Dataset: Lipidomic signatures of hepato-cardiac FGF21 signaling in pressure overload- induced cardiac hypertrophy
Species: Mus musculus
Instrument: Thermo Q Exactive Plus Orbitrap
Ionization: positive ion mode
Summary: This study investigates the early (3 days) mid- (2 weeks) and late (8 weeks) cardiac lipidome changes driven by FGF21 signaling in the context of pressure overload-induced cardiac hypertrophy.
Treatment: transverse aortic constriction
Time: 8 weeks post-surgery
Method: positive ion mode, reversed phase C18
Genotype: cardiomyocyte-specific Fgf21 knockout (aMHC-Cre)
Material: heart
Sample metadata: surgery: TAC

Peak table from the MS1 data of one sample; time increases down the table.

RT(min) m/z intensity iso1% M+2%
0.47 235.1918 2.0e6 - -
0.54 229.1548 1.1e7 - -
0.54 243.1834 4.2e6 - -
0.54 162.1124 3.3e6 - -
0.54 202.1804 2.5e6 - -
0.60 204.1709 3.0e6 - -
0.73 235.1918 2.1e6 - -
0.76 346.3105 7.7e6 - -
0.79 348.3261 1.5e6 - -
0.83 304.2999 2.2e7 - -
0.86 396.3110 5.0e6 - -
0.95 510.2834 8.5e6 22 -
0.95 625.3831 1.8e6 - -
0.98 398.3267 6.3e6 - -
1.01 332.3311 5.6e7 24 -
1.04 424.3423 2.2e7 26 -
1.14 466.2931 4.0e7 24 -
1.17 264.2182 1.7e6 - -
1.23 496.3399 1.9e8 27 4
1.23 400.3424 2.2e7 - -
1.23 184.0736 1.9e6 - -
1.29 522.3562 9.9e6 28 -
1.36 360.3625 1.7e7 26 -
1.42 510.3562 8.5e6 - -
1.71 524.3712 1.8e8 28 5
1.71 428.3736 4.6e6 - -
1.71 546.3536 3.5e6 - -
1.77 264.2181 1.6e6 - -
1.80 482.3246 8.0e6 - -
2.02 538.3876 1.7e6 - -
2.08 440.4100 2.6e7 - -
2.33 235.1918 2.2e6 - -
2.53 264.2181 1.6e6 - -
2.75 235.1917 2.7e6 13 -
2.78 264.2182 2.3e6 - -
3.03 468.4417 1.3e7 - -
3.28 368.4251 2.9e6 27 -
3.34 235.1918 2.4e6 - -
3.53 338.3416 3.2e6 - -
3.53 235.1917 2.7e6 - -
3.59 264.2181 2.0e6 - -
3.74 177.1237 1.7e6 - -
3.99 802.5391 1.7e6 - -
4.15 264.2180 1.8e6 - -
4.18 828.5548 9.0e6 51 13
4.25 422.3993 1.1e7 - -
4.25 235.1918 2.5e6 - -
4.40 786.5080 1.3e7 49 -
4.40 878.5706 1.2e7 57 18
4.43 754.5392 2.0e6 - -
4.46 804.5550 7.4e6 50 -
4.50 264.2181 2.1e6 - -
4.50 675.5445 1.8e6 - -
4.56 778.5392 9.9e6 48 -
4.62 780.5550 1.6e7 46 12
4.68 854.5709 1.1e7 54 15
4.68 701.5604 8.5e6 41 -
4.78 804.5551 2.4e7 51 13
4.78 880.5864 2.2e6 - -
4.84 599.5042 2.7e6 - -
4.87 754.5392 1.7e6 - -
4.93 830.5647 8.6e8 47 11
4.93 184.0735 1.4e7 - -
4.93 770.5135 2.1e6 - -
4.96 762.5080 1.0e7 46 -
4.96 812.5247 4.3e6 45 -
5.00 852.5515 2.7e6 47 -
5.03 730.5390 7.4e6 42 -
5.12 689.5603 7.8e6 44 -
5.12 221.1762 2.2e6 - -
5.15 792.5549 2.6e7 48 11
5.21 937.6292 1.4e6 - -
5.21 623.5043 1.3e6 - -
5.24 788.5237 1.9e8 49 13
5.24 903.6238 2.5e6 54 -
5.28 806.5701 1.3e8 48 13
5.28 780.5556 2.5e7 48 10
5.28 856.5864 7.7e6 52 -
5.31 756.5554 2.4e7 48 12
5.31 790.5756 1.7e6 - -
5.37 832.5867 1.2e7 53 14
5.37 719.5710 4.8e6 40 -
5.40 818.5709 8.8e6 53 15
5.40 720.4976 1.5e6 - -
5.43 575.5044 8.5e6 38 -
5.43 862.6184 3.5e6 46 -
5.43 806.5911 2.3e6 - -
5.43 764.5451 1.9e6 - -
5.46 750.5084 2.7e6 - -
5.46 235.1918 2.5e6 - -
5.49 782.5707 1.4e8 47 13
5.49 814.5759 6.4e6 52 -
5.53 768.5556 5.4e6 48 -
5.53 804.5534 2.5e6 - -
5.59 814.5400 4.4e6 49 -
5.59 197.1288 2.4e6 - -
5.62 764.5240 1.4e7 43 11
5.62 738.5081 2.3e6 - -
5.66 208.1446 1.8e6 - -
5.68 790.5399 7.0e6 55 -
5.68 776.5241 5.1e6 51 -
5.68 816.5916 1.8e6 54 -
5.74 744.5549 1.0e7 49 -
5.74 794.5711 3.1e6 43 -
5.74 822.6006 1.2e6 - -
5.81 703.5768 2.0e8 42 9
5.84 806.5654 2.4e9 47 11
5.84 184.0734 5.1e7 5 -
5.84 740.5234 5.1e6 49 -
5.84 651.5355 2.5e6 56 -
5.84 201.7665 1.5e6 - -
5.88 369.3515 2.9e6 - -
5.88 790.5771 1.7e6 43 -
5.91 772.5292 3.7e7 48 13
5.97 706.5396 1.3e7 42 7
5.97 770.5710 3.9e6 47 -
5.97 778.5768 1.4e6 49 -
6.00 450.4309 3.7e6 - -
6.00 828.5510 2.0e6 54 -
6.00 235.1917 2.0e6 - -
6.03 832.5852 1.5e8 50 14
6.03 746.5134 1.8e6 - -
6.07 210.1603 1.9e6 - -
6.10 729.5920 1.6e7 44 9
6.10 229.1548 1.5e6 - -
6.13 951.6449 4.8e6 55 -
6.17 836.5448 5.2e7 51 13
6.17 734.5135 3.5e6 43 -
6.17 651.5357 1.9e6 51 -
6.17 792.5543 1.5e6 - -
6.20 732.5557 3.7e7 40 9
6.20 766.5754 4.6e6 39 -
6.26 764.5241 7.0e8 47 12
6.26 627.5361 6.3e7 45 9
6.26 904.5920 1.4e7 46 15
6.26 858.6017 1.1e7 48 16
6.26 887.5656 1.0e7 55 15
6.26 623.5045 8.2e6 43 -
6.26 879.6234 6.4e6 55 21
6.26 946.6391 5.3e6 45 -
6.26 1002.6654 3.8e6 60 -
6.29 782.5682 1.3e9 49 13
6.29 184.0735 3.3e7 - -
6.36 748.5295 4.9e6 - -
6.36 722.5135 4.5e6 44 -
6.36 760.5299 1.3e6 55 -
6.39 808.5845 2.9e8 50 13
6.42 790.5389 3.0e8 50 13
6.42 820.5851 1.1e7 50 -
6.42 649.5201 3.7e6 41 -
6.42 905.6392 3.6e6 52 -
6.42 774.5447 2.4e6 - -
6.46 705.5921 2.5e7 45 9
6.49 603.5356 1.2e7 41 -
6.49 880.5919 1.9e6 - -
6.49 863.5658 1.6e6 - -
6.55 758.5667 1.1e9 42 11
6.55 790.5744 2.9e8 54 15
6.55 577.5202 4.6e7 42 7
6.55 766.5593 8.1e6 45 13
6.55 749.5349 4.6e6 40 10
6.55 185.0768 1.6e6 - -
6.55 809.6096 1.3e6 - -
6.58 864.6336 3.7e6 61 16
6.58 780.5527 1.5e6 50 -
6.61 812.5443 5.1e6 49 12
6.68 816.5561 5.9e6 46 -
6.68 724.5291 4.8e6 46 -
6.68 838.5606 2.9e6 39 -
6.71 820.5855 1.0e8 49 13
6.71 740.5247 6.5e7 45 11
6.71 816.5916 3.0e7 52 15
6.71 717.5922 1.9e7 39 10
6.71 855.6231 1.5e6 54 -
6.75 784.5856 2.4e8 48 12
6.75 651.5358 3.3e6 40 -
6.75 965.6604 2.3e6 60 -
6.75 867.5873 1.9e6 54 -
6.75 850.5608 1.4e6 70 -
6.78 909.6343 1.3e6 - -
6.84 720.5554 1.3e7 43 9
6.84 846.6021 2.2e6 55 -
6.87 603.5358 5.1e6 40 -
6.87 235.1918 2.5e6 - -
6.87 788.5451 2.4e6 44 -
6.87 165.1025 1.2e6 - -
6.90 792.5910 7.2e7 50 13
6.90 766.5400 6.2e7 48 12
6.90 778.5401 3.2e6 - -
6.90 881.6401 2.1e6 54 -
6.96 629.5513 2.8e6 - -
7.00 792.5565 4.1e6 46 -
7.00 831.6232 1.2e6 - -
7.03 808.5861 4.3e7 49 21
7.03 716.5243 4.1e7 41 9
7.03 818.6070 1.4e7 51 11
7.03 1464.0438 2.7e6 - -
7.03 743.6084 2.2e6 48 -
7.03 770.5104 1.5e6 45 -
7.06 748.5272 4.3e8 46 12
7.06 766.5752 5.2e7 47 11
7.06 1496.0491 7.4e6 79 33
7.06 863.6286 5.1e6 56 -
7.06 364.2611 2.5e6 - -
7.06 607.5095 2.5e6 49 -
7.06 266.2842 2.3e6 - -
7.06 385.2738 2.1e6 - -
7.06 526.2938 1.2e6 - -
7.09 508.2829 1.4e6 - -
7.09 186.1239 1.3e6 - -
7.12 228.1708 1.1e7 - -
7.12 746.5718 6.6e6 40 -
7.12 214.1551 1.9e6 - -
7.15 195.1494 6.6e6 - -
7.15 290.2227 1.8e6 - -
7.15 209.1287 1.5e6 - -
7.18 778.5395 5.3e7 48 12
7.18 170.1541 3.1e6 - -
7.18 308.2332 1.3e6 - -
7.22 742.5401 2.3e7 43 10
7.22 804.5909 2.3e6 - -
7.25 796.5859 3.6e7 47 12
7.25 233.1650 2.2e6 - -
7.25 255.2179 1.6e6 - -
7.28 774.5445 1.9e8 49 13
7.28 163.1231 8.9e6 - -
7.28 242.1863 5.4e6 - -
7.28 889.6442 2.3e6 58 -
7.28 804.5553 1.6e6 53 -
7.28 247.1806 1.5e6 - -
7.28 266.1863 1.5e6 - -
7.31 211.1806 1.4e7 - -
7.31 224.1758 1.1e7 - -
7.31 176.1436 8.9e6 - -
7.31 256.2019 8.0e6 - -
7.31 306.2652 4.8e6 - -
7.31 270.2176 4.7e6 - -
7.31 265.2023 4.0e6 - -
7.31 219.1494 3.9e6 - -
7.31 263.2118 2.4e6 - -
7.31 253.2023 2.4e6 - -
7.31 264.2182 2.2e6 - -
7.31 277.2387 2.1e6 - -
7.31 221.1762 2.0e6 - -
7.31 266.2339 2.0e6 - -
7.31 796.5267 1.8e6 59 -
7.31 220.1810 1.7e6 - -
7.31 283.2492 1.7e6 - -
7.31 304.2496 1.6e6 - -
7.31 249.1962 1.5e6 - -
7.31 257.1860 1.4e6 - -
7.31 229.1741 1.2e6 - -
7.35 236.1759 2.6e7 14 -
7.35 194.1654 7.2e6 - -
7.35 221.1650 5.0e6 - -
7.35 822.6021 4.9e6 54 14
7.35 241.2022 4.3e6 15 -
7.35 235.1807 2.5e6 - -
7.35 153.1105 2.3e6 - -
7.35 190.1341 2.2e6 - -
7.35 234.1602 2.1e6 - -
7.35 185.1287 2.1e6 - -
7.35 248.2122 2.0e6 - -
7.35 198.1603 1.5e6 - -
7.35 281.2335 1.3e6 - -
7.35 278.2227 1.3e6 - -
7.35 280.2495 1.2e6 - -
7.38 276.2071 4.5e6 - -
7.38 225.1599 1.7e6 - -
7.41 750.5451 8.6e6 46 9
7.41 177.1237 1.2e6 - -
7.44 252.1707 1.7e6 - -
7.44 166.1341 1.2e6 - -
7.47 742.5761 1.5e7 44 11
7.47 769.5951 4.2e6 23 -
7.47 223.1918 1.6e6 - -
7.47 207.1857 1.2e6 - -
7.50 222.1603 3.1e7 12 -
7.50 766.5399 9.7e6 44 11
7.50 250.1915 7.0e6 - -
7.50 238.1550 3.4e6 - -
7.50 284.2332 3.0e6 - -
7.50 180.1385 2.3e6 - -
7.50 208.1446 1.9e6 - -
7.50 243.1704 1.6e6 - -
7.53 804.5919 5.2e6 48 -
7.53 293.2223 1.2e6 - -
7.56 772.5869 3.1e7 46 12
7.56 794.6076 1.9e7 49 11
7.56 768.5919 8.7e6 - -
7.56 800.5604 1.8e6 - -
7.60 810.6030 1.3e7 49 14
7.60 856.5819 2.0e6 47 -
7.60 798.6033 1.7e6 39 -
7.60 820.6238 1.2e6 - -
7.63 724.5293 4.2e7 44 10
7.66 834.5968 2.6e9 49 11
7.66 184.0735 4.0e7 6 1
7.66 837.5928 3.7e6 - -
7.70 731.6081 7.4e7 44 11
7.70 208.7743 1.9e6 - -
7.73 744.5914 6.2e6 54 12
7.73 754.5388 5.4e6 50 -
7.76 750.5442 4.8e7 47 11
7.76 860.6157 7.6e6 61 17
7.80 762.5441 3.3e6 42 14
7.83 734.5710 3.4e8 46 12
7.83 790.7742 5.6e6 73 25
7.83 1468.1327 4.6e6 85 44
7.83 789.7683 3.8e6 - -
7.83 792.5910 1.9e6 - -
7.83 780.5554 1.3e6 49 -
7.90 276.2070 3.4e6 - -
7.90 264.2070 2.0e6 - -
7.90 249.1962 1.4e6 - -
7.90 756.5513 1.2e6 - -
7.93 211.1806 1.3e7 - -
7.93 166.1228 8.7e6 - -
7.93 157.1417 6.7e6 - -
7.93 237.1710 6.3e6 - -
7.93 770.6068 2.5e6 55 -
7.93 235.1917 2.2e6 - -
7.93 284.2332 2.1e6 - -
7.93 264.2182 1.9e6 - -
7.93 215.1755 1.8e6 - -
7.93 682.5417 1.6e6 40 -
7.93 252.1230 1.4e6 - -
7.93 240.1706 1.4e6 - -
7.93 243.1704 1.3e6 - -
7.93 225.1792 1.2e6 - -
7.96 776.5594 9.3e6 50 12
7.96 168.1384 9.3e6 - -
7.96 292.2494 9.2e6 - -
7.96 161.1074 3.3e6 14 -
7.96 185.1650 2.3e6 - -
7.96 1494.1482 1.9e6 73 35
7.96 290.2226 1.7e6 - -
7.96 267.2542 1.5e6 - -
7.96 283.2491 1.5e6 - -
7.96 279.2066 1.4e6 - -
7.96 166.1340 1.3e6 - -
7.96 257.1860 1.2e6 - -
7.99 304.2495 1.5e6 - -
8.02 700.5289 1.4e7 43 9
8.02 782.5680 2.6e6 50 -
8.05 757.6253 1.8e7 35 8
8.09 760.5833 6.3e8 44 12
8.09 730.5399 2.4e6 52 -
8.09 820.5866 1.6e6 52 -
8.12 762.5453 1.8e7 50 12
8.12 752.5615 2.7e6 50 -
8.15 783.6381 1.9e6 51 -
8.18 520.5094 2.0e6 - -
8.22 726.5445 5.2e6 41 12
8.28 810.5996 1.3e9 51 14
8.28 792.5545 1.1e9 48 13
8.28 651.5356 1.2e7 42 10
8.28 907.6546 9.4e6 64 15
8.28 907.6312 1.5e6 54 -
8.38 836.6160 1.6e8 49 14
8.38 818.5694 7.4e6 52 -
8.41 264.2179 1.9e6 - -
8.45 750.5449 6.4e6 43 11
8.45 848.6172 5.7e6 58 16
8.45 692.5237 1.5e6 - -
8.45 809.6558 1.4e6 - -
8.57 733.6232 2.4e6 50 -
8.57 605.5512 2.1e6 36 -
8.64 818.6065 2.4e7 52 16
8.64 794.6070 1.7e6 61 -
8.67 786.5980 6.6e8 44 11
8.67 718.5395 1.1e7 42 11
8.70 812.6180 7.7e6 46 13
8.70 808.5830 2.6e6 46 -
8.77 850.6097 4.1e6 65 -
8.77 264.2182 2.2e6 - -
8.80 778.5552 8.6e7 53 14
8.80 663.4552 4.4e7 44 10
8.80 722.5287 2.2e7 47 13
8.80 790.5545 6.9e6 53 -
8.80 804.5696 4.8e6 51 -
8.80 680.4812 4.4e6 41 -
8.80 791.5853 2.8e6 55 -
8.80 836.5966 2.7e6 58 -
8.80 738.5444 2.5e6 41 -
8.80 863.6071 2.3e6 50 -
8.80 853.6020 2.1e6 63 -
8.80 864.6275 2.0e6 53 -
8.80 818.5868 1.7e6 - -
8.80 808.5643 1.6e6 - -
8.80 867.6174 1.6e6 71 -
8.80 822.5800 1.5e6 - -
8.80 877.6230 1.4e6 - -
8.80 873.6284 1.3e6 - -
8.80 862.6119 1.2e6 - -
8.80 839.5869 1.2e6 - -
8.86 848.6176 5.6e7 55 14
8.89 768.5543 3.8e8 48 12
8.89 745.6237 1.9e7 48 12
8.89 883.6548 8.8e6 53 15
